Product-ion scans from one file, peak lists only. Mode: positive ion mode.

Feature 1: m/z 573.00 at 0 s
MZ	I [%]
196.9709	5.7
245.0356	3.0
263.0401	2.1
302.0760	8.2
329.0455	2.2
371.1097	2.6
399.0908	2.3
413.1113	4.3
417.0498	8.2
430.1236	6.5
441.0844	11.4
458.0956	20.6
459.0786	16.1
476.0970	72.8
508.9915	3.2
514.0455	2.0
555.0571	8.5
556.0724	100.0

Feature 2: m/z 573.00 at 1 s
MZ	I [%]
196.9717	5.7
245.0327	3.0
263.0408	2.0
302.0767	8.3
329.0475	2.1
371.1134	2.6
399.0928	2.3
413.1107	4.3
417.0529	8.0
430.1267	6.6
441.0851	11.3
458.0972	20.5
459.0811	16.0
476.0992	72.7
508.9925	3.1
514.0452	2.0
555.0595	8.5
556.0740	100.0

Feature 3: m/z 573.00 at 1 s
MZ	I [%]
196.9728	5.7
245.0325	3.0
263.0431	2.0
302.0764	8.3
329.0475	2.0
371.1178	2.6
399.0979	2.3
413.1093	4.4
417.0571	7.8
430.1249	6.6
441.0842	11.2
458.1021	20.6
459.0854	15.9
476.1005	72.6
508.9884	3.0
514.0468	2.0
555.0602	8.4
556.0745	100.0

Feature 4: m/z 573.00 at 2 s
MZ	I [%]
196.9731	5.7
245.0346	3.0
302.0759	8.2
329.0461	2.1
371.1171	2.6
399.0995	2.3
413.1120	4.4
417.0592	7.7
430.1272	6.5
441.0869	11.1
458.1042	20.5
459.0877	15.8
476.1037	72.3
508.9920	2.9
555.0628	8.3
556.0786	100.0

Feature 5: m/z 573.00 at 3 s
MZ	I [%]
196.9736	5.6
245.0339	3.0
302.0775	8.2
329.0494	2.1
371.1177	2.6
399.0996	2.3
413.1106	4.4
417.0613	7.7
430.1293	6.6
441.0897	11.1
458.1068	20.5
459.0880	15.8
476.1053	72.2
508.9974	2.9
555.0659	8.2
556.0825	100.0

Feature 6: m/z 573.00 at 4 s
MZ	I [%]
196.9743	5.7
245.0341	3.0
302.0815	8.2
329.0520	2.1
371.1166	2.7
399.0952	2.4
413.1099	4.3
417.0604	7.7
430.1282	6.6
441.0889	11.2
458.1081	20.6
459.0883	15.7
476.1069	72.2
508.9955	2.9
555.0646	8.2
556.0825	100.0

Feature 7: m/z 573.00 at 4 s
MZ	I [%]
196.9763	5.8
245.0384	2.9
302.0822	8.2
329.0535	2.1
371.1229	2.7
399.0991	2.3
413.1120	4.3
417.0601	7.7
430.1309	6.6
441.0901	11.2
458.1095	20.6
459.0883	15.7
476.1061	72.0
509.0002	2.8
555.0655	8.3
556.0834	100.0

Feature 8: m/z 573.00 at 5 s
MZ	I [%]
196.9785	5.8
245.0387	2.9
302.0862	8.1
329.0615	2.1
371.1251	2.7
399.1012	2.3
413.1134	4.3
417.0606	7.8
430.1333	6.5
441.0920	11.1
458.1116	20.5
459.0908	15.7
476.1086	72.1
509.0000	2.9
555.0686	8.2
556.0869	100.0

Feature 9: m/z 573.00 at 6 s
MZ	I [%]
196.9792	5.7
245.0393	2.9
302.0881	8.0
329.0579	2.2
371.1312	2.7
399.1072	2.3
413.1161	4.3
417.0614	7.8
430.1354	6.5
441.0931	11.1
458.1146	20.3
459.0912	15.6
476.1095	71.9
509.0048	2.8
555.0734	8.3
556.0890	100.0

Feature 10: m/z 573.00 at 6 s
MZ	I [%]
196.9805	5.7
245.0383	3.0
302.0876	8.0
329.0566	2.2
371.1301	2.7
399.1072	2.3
413.1183	4.3
417.0599	7.9
430.1350	6.6
441.0938	11.0
458.1141	20.4
459.0908	15.6
476.1094	71.8
509.0034	2.8
555.0718	8.3
556.0880	100.0

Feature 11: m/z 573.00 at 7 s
MZ	I [%]
196.9820	5.7
245.0392	3.0
302.0882	8.0
329.0576	2.1
371.1318	2.7
399.1075	2.3
413.1190	4.3
417.0645	8.0
430.1374	6.6
441.0993	11.1
458.1162	20.3
459.0921	15.6
476.1095	71.8
509.0042	2.9
514.0554	2.0
555.0747	8.3
556.0894	100.0

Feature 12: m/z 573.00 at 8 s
MZ	I [%]
196.9795	5.7
245.0413	3.0
263.0545	2.0
302.0887	8.1
329.0630	2.1
371.1297	2.6
399.1129	2.4
413.1195	4.3
417.0656	8.1
430.1398	6.5
441.0980	11.0
458.1165	20.4
459.0930	15.6
476.1108	71.8
509.0062	2.8
514.0588	2.0
555.0756	8.2
556.0911	100.0

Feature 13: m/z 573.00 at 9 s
MZ	I [%]
196.9789	5.7
245.0392	2.9
302.0880	8.1
329.0620	2.1
371.1298	2.6
399.1123	2.4
413.1209	4.3
417.0671	8.1
430.1434	6.6
441.0984	11.0
458.1157	20.4
459.0926	15.7
476.1115	71.8
509.0069	2.8
555.0779	8.2
556.0906	100.0

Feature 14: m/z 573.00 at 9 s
MZ	I [%]
196.9796	5.6
245.0408	3.0
302.0887	8.1
329.0645	2.1
371.1295	2.6
399.1139	2.4
413.1221	4.3
417.0696	8.3
430.1457	6.6
441.1039	11.1
458.1168	20.6
459.0965	15.7
476.1142	72.1
509.0099	2.9
514.0631	2.0
555.0809	8.4
556.0947	100.0

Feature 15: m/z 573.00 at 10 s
MZ	I [%]
196.9792	5.6
245.0387	3.0
302.0883	8.0
329.0656	2.0
371.1280	2.5
399.1143	2.4
413.1222	4.3
417.0677	8.2
430.1451	6.6
441.1060	11.2
458.1166	20.5
459.0920	15.5
476.1140	71.8
509.0095	2.9
514.0636	2.0
555.0795	8.3
556.0941	100.0

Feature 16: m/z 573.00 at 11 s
MZ	I [%]
196.9777	5.6
245.0388	3.0
302.0884	8.1
329.0660	2.0
371.1278	2.5
399.1089	2.4
413.1218	4.2
417.0679	8.1
430.1438	6.6
441.1052	11.2
458.1149	20.6
459.0910	15.5
476.1116	72.1
509.0077	2.9
514.0625	2.1
555.0775	8.2
556.0921	100.0

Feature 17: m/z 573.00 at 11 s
MZ	I [%]
196.9769	5.6
245.0385	3.0
302.0881	8.0
371.1276	2.5
399.1083	2.4
413.1201	4.2
417.0679	8.1
430.1435	6.6
441.1043	11.2
458.1139	20.6
459.0902	15.5
476.1106	72.4
509.0083	2.9
514.0613	2.1
555.0756	8.2
556.0914	100.0

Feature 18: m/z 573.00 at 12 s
MZ	I [%]
196.9772	5.6
245.0371	3.0
263.0511	2.0
302.0861	8.0
371.1283	2.5
399.1115	2.4
413.1181	4.2
417.0699	8.0
430.1412	6.6
441.1045	11.1
458.1142	20.6
459.0894	15.5
476.1114	72.2
509.0073	2.8
514.0619	2.1
555.0751	8.2
556.0925	100.0

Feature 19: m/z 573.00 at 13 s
MZ	I [%]
196.9759	5.6
245.0377	2.9
263.0517	2.0
302.0865	8.1
371.1255	2.5
399.1056	2.4
413.1196	4.3
417.0704	7.9
430.1404	6.6
441.1017	11.1
458.1128	20.6
459.0875	15.6
476.1089	72.4
509.0051	2.8
514.0581	2.1
555.0749	8.2
556.0912	100.0

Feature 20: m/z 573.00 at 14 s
MZ	I [%]
196.9755	5.6
245.0373	2.9
263.0510	2.0
302.0875	8.0
371.1260	2.5
399.1034	2.4
413.1165	4.3
417.0713	7.9
430.1386	6.6
441.1023	11.2
458.1134	20.7
459.0880	15.6
476.1095	72.3
509.0059	2.8
514.0568	2.1
555.0745	8.2
556.0912	100.0

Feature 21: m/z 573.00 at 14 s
MZ	I [%]
196.9744	5.6
245.0365	2.9
263.0551	2.0
302.0886	8.0
371.1268	2.5
399.1073	2.3
413.1189	4.3
417.0704	8.0
430.1386	6.5
441.1035	11.3
458.1131	20.5
459.0883	15.5
476.1104	72.3
509.0076	2.9
514.0616	2.1
555.0748	8.2
556.0919	100.0

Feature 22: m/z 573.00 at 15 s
MZ	I [%]
196.9751	5.5
245.0384	2.9
302.0887	8.0
371.1301	2.6
399.1068	2.3
413.1183	4.2
417.0734	7.9
430.1411	6.5
441.1038	11.3
458.1131	20.5
459.0891	15.4
476.1104	72.0
509.0076	2.8
514.0626	2.1
555.0743	8.2
556.0927	100.0

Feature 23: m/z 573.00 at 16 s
MZ	I [%]
196.9744	5.6
245.0378	2.9
263.0531	2.1
302.0873	8.0
371.1266	2.6
399.1058	2.3
413.1203	4.2
417.0729	8.0
430.1405	6.5
441.1023	11.3
458.1134	20.6
459.0896	15.4
476.1101	72.4
509.0039	2.9
514.0640	2.1
555.0723	8.3
556.0922	100.0

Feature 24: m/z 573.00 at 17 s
MZ	I [%]
196.9731	5.6
245.0375	2.9
263.0546	2.0
302.0876	8.0
371.1283	2.6
399.1062	2.3
413.1190	4.2
417.0740	7.9
430.1401	6.5
441.1015	11.2
458.1132	20.5
459.0889	15.4
476.1105	72.3
509.0053	2.9
514.0641	2.0
555.0725	8.2
556.0923	100.0

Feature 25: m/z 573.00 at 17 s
MZ	I [%]
196.9713	5.6
245.0369	2.8
263.0507	2.0
302.0848	8.0
371.1245	2.6
399.1029	2.3
413.1199	4.2
417.0734	7.8
430.1373	6.5
441.0997	11.3
458.1104	20.6
459.0872	15.5
476.1085	72.6
509.0012	2.9
555.0671	8.3
556.0888	100.0

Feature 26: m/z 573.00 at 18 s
MZ	I [%]
196.9711	5.6
245.0363	2.8
263.0497	2.0
302.0845	8.1
371.1287	2.6
399.1031	2.4
413.1198	4.2
417.0733	7.8
430.1364	6.6
441.0993	11.2
458.1099	20.6
459.0872	15.5
476.1078	72.9
509.0005	2.9
555.0659	8.4
556.0884	100.0

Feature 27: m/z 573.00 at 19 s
MZ	I [%]
196.9715	5.7
245.0359	2.9
302.0824	8.1
371.1254	2.6
399.1038	2.4
413.1212	4.1
417.0734	7.7
430.1338	6.7
441.1000	11.2
458.1101	20.7
459.0885	15.5
476.1076	73.6
509.0023	2.9
555.0638	8.2
556.0875	100.0

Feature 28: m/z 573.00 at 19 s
MZ	I [%]
196.9722	5.7
245.0355	2.8
263.0518	2.0
302.0819	8.1
371.1262	2.6
399.1030	2.4
413.1237	4.2
417.0751	7.6
430.1349	6.7
441.1006	11.1
458.1116	20.9
459.0904	15.7
476.1091	73.7
509.0025	2.9
555.0645	8.2
556.0890	100.0

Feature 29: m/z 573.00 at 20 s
MZ	I [%]
196.9719	5.7
245.0358	2.8
263.0505	2.0
302.0808	8.1
371.1227	2.6
399.1040	2.3
413.1246	4.2
417.0767	7.5
430.1345	6.7
441.0995	11.1
458.1104	20.9
459.0898	15.8
476.1080	73.7
509.0024	2.9
514.0620	2.0
555.0655	8.1
556.0889	100.0

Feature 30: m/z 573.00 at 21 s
MZ	I [%]
196.9717	5.6
245.0345	2.8
302.0818	8.1
371.1212	2.7
399.1029	2.3
413.1216	4.2
417.0754	7.5
430.1361	6.8
441.0999	11.1
458.1094	20.9
459.0897	15.8
476.1070	73.8
509.0014	3.0
555.0636	8.1
556.0878	100.0

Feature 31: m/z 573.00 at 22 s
MZ	I [%]
196.9702	5.7
245.0296	2.9
302.0788	8.0
371.1166	2.6
399.1001	2.3
413.1145	4.3
417.0735	7.3
430.1322	6.8
441.0971	11.2
458.1082	20.7
459.0900	15.6
476.1046	74.2
508.9971	2.8
514.0610	2.0
555.0641	7.9
556.0856	100.0

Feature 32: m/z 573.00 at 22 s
MZ	I [%]
196.9713	5.7
245.0284	2.9
263.0512	2.0
302.0787	8.0
371.1204	2.6
399.0997	2.3
413.1145	4.3
417.0721	7.3
430.1326	6.7
441.0977	11.2
458.1078	20.7
459.0899	15.7
476.1042	74.3
508.9940	2.9
514.0619	2.0
555.0638	7.9
556.0854	100.0

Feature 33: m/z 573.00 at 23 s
MZ	I [%]
196.9690	5.7
245.0259	2.8
302.0768	8.1
371.1198	2.6
399.0988	2.3
413.1143	4.2
417.0695	7.2
430.1308	6.8
441.0962	11.1
458.1080	20.6
459.0882	15.6
476.1028	74.2
508.9923	2.9
555.0604	7.9
556.0834	100.0

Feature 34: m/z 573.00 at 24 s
MZ	I [%]
196.9713	5.7
245.0267	2.9
302.0784	7.9
371.1223	2.6
399.0982	2.3
413.1156	4.2
417.0711	7.1
430.1298	6.8
441.0990	11.1
458.1083	20.6
459.0899	15.6
476.1041	73.9
508.9915	2.8
555.0618	7.9
556.0844	100.0

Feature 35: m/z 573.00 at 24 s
MZ	I [%]
196.9743	5.5
245.0282	2.8
302.0793	7.9
371.1282	2.6
399.1076	2.3
413.1176	4.2
417.0775	7.0
430.1357	6.7
441.0986	11.1
458.1124	20.3
459.0927	15.6
476.1082	73.9
508.9948	2.7
555.0665	7.8
556.0891	100.0

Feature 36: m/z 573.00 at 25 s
MZ	I [%]
196.9742	5.6
245.0319	2.8
263.0477	2.0
302.0765	7.9
371.1263	2.6
399.1038	2.4
413.1139	4.2
417.0755	7.1
430.1350	6.7
441.0977	11.1
458.1068	20.8
459.0887	15.8
476.1057	73.8
508.9961	2.8
555.0670	7.8
556.0867	100.0

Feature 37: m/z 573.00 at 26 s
MZ	I [%]
196.9737	5.7
245.0353	2.8
302.0778	8.1
371.1288	2.6
399.1066	2.4
413.1200	4.2
417.0725	7.0
430.1385	6.8
441.1032	11.1
458.1100	20.8
459.0933	15.7
476.1083	73.4
509.0033	2.8
555.0687	7.8
556.0909	100.0

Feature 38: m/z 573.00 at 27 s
MZ	I [%]
196.9709	5.6
245.0349	2.8
302.0786	8.2
371.1098	2.5
399.1088	2.4
413.1217	4.2
417.0784	6.8
430.1392	6.8
441.1013	11.1
458.1101	20.9
459.0927	15.6
476.1098	73.5
509.0057	2.8
555.0673	7.8
556.0906	100.0

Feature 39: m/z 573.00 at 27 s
MZ	I [%]
196.9714	5.6
245.0373	2.9
263.0501	2.0
302.0782	8.1
371.1251	2.6
399.1085	2.4
413.1224	4.2
417.0810	6.9
430.1406	6.7
441.0997	11.2
458.1090	20.9
459.0927	15.7
476.1090	73.5
509.0036	2.7
555.0665	7.8
556.0899	100.0

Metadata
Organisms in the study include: Serratia, Stenotrophomonas, Pantoea, Xenorhabdus
MS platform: LTQ Velos
This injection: material: bacterial culture extract
Title: desferrioxamine of bacteria from insects feed in cycads
